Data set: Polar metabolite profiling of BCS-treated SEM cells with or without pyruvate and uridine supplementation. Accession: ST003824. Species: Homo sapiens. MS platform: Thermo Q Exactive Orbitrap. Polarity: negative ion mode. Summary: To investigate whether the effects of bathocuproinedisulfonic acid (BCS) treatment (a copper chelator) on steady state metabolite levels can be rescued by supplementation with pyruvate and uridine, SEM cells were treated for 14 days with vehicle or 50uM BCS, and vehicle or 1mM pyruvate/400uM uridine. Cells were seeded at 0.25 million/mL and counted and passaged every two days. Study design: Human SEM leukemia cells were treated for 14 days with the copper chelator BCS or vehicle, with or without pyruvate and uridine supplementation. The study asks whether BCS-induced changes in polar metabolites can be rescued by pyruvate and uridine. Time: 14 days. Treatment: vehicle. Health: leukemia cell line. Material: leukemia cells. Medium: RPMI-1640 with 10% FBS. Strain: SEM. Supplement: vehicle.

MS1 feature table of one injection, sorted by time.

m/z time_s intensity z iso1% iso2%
426.937 413 6.3e5 1 15 16
276.987 413 5.2e5 - - -
398.960 413 4.0e5 - - -
273.976 413 2.9e5 - - -
275.980 413 2.7e5 - - -
303.975 413 2.6e5 - - -
261.980 413 2.4e5 - - -
330.046 413 1.9e5 - - -
332.063 413 1.5e5 - - -
426.070 413 1.3e5 - - -
321.985 413 1.2e5 - - -
121.029 413 8.9e5 - - -
115.040 413 3.4e5 - - -
321.046 413 1.2e5 - - -
197.996 413 1.1e5 - - -
389.017 414 9.6e4 - - -
535.028 414 6.7e4 - - -
334.975 416 6.3e4 - - -
201.113 416 6.3e4 - - -
790.942 417 1.4e6 1 34 20
229.986 417 4.1e5 - - -
350.975 417 2.7e5 - - -
332.063 417 1.2e5 - - -
375.038 417 1.2e5 - - -
394.760 417 9.7e4 - - -
275.980 417 8.4e4 - - -
367.052 417 8.3e4 - - -
277.943 417 7.4e4 - - -
752.974 417 7.0e4 - - -
205.035 417 7.0e4 - - -
172.958 417 6.7e4 - - -
126.020 417 6.2e4 - - -
183.103 417 6.0e4 - - -
112.988 419 9.7e5 - - -
335.043 419 7.3e4 - - -
143.035 419 6.4e4 - - -
131.071 419 6.1e4 - - -
335.050 420 6.1e4 - - -
175.013 420 9.7e4 - - -
509.034 422 1.1e5 1 25 -
177.092 422 8.9e4 - - -
173.082 422 6.8e4 - - -
402.060 422 6.2e4 - - -
356.998 423 2.1e5 - - -
365.036 424 9.0e5 1 14 4
143.108 424 8.3e5 - - -
405.028 424 7.6e4 - - -
200.174 424 7.4e4 - - -
292.031 424 6.3e4 - - -
281.028 424 6.1e4 - - -
375.038 425 1.3e5 - - -
260.992 425 1.2e6 1 18 8
229.986 425 1.2e6 - - -
758.970 425 1.2e6 1 32 -
276.987 425 9.2e5 - - -
586.993 425 6.0e5 1 38 -
812.924 425 5.5e5 - - -
426.937 425 5.2e5 - - -
228.012 425 5.2e5 - - -
380.986 425 5.1e5 1 13 -
416.947 425 5.0e5 1 14 -
274.000 425 4.7e5 - - -
350.976 425 4.5e5 1 15 -
303.974 425 4.0e5 - - -
330.047 425 3.6e5 - - -
273.976 425 3.5e5 - - -
395.171 425 3.5e5 - - -
98.743 425 3.5e5 - - -
427.054 425 3.2e5 - - -
275.979 425 3.1e5 - - -
398.957 425 3.0e5 1 11 -
584.976 425 2.9e5 1 29 -
122.991 425 2.8e5 - - -
261.980 425 2.3e5 - - -
332.063 425 2.2e5 - - -
625.951 425 2.0e5 - - -
426.070 425 2.0e5 - - -
304.067 425 1.9e5 - - -
135.971 425 1.6e5 - - -
274.057 425 1.4e5 - - -
154.963 425 1.3e5 - - -
594.978 425 1.3e5 - - -
169.087 425 1.2e5 - - -
321.985 425 1.1e5 - - -
277.944 425 1.1e5 - - -
154.996 425 9.4e4 - - -
407.028 425 8.4e4 - - -
570.999 425 8.2e4 - - -
459.905 425 7.6e4 - - -
322.005 425 7.4e4 - - -
410.959 425 7.2e4 - - -
349.014 425 6.8e4 - - -
295.885 425 6.6e4 - - -
197.913 425 6.2e4 - - -
154.994 425 6.1e4 - - -
201.025 427 5.2e5 - - -
174.992 427 6.7e4 - - -
337.041 428 1.4e5 - - -
100.004 428 1.3e5 - - -
141.017 428 1.1e5 - - -
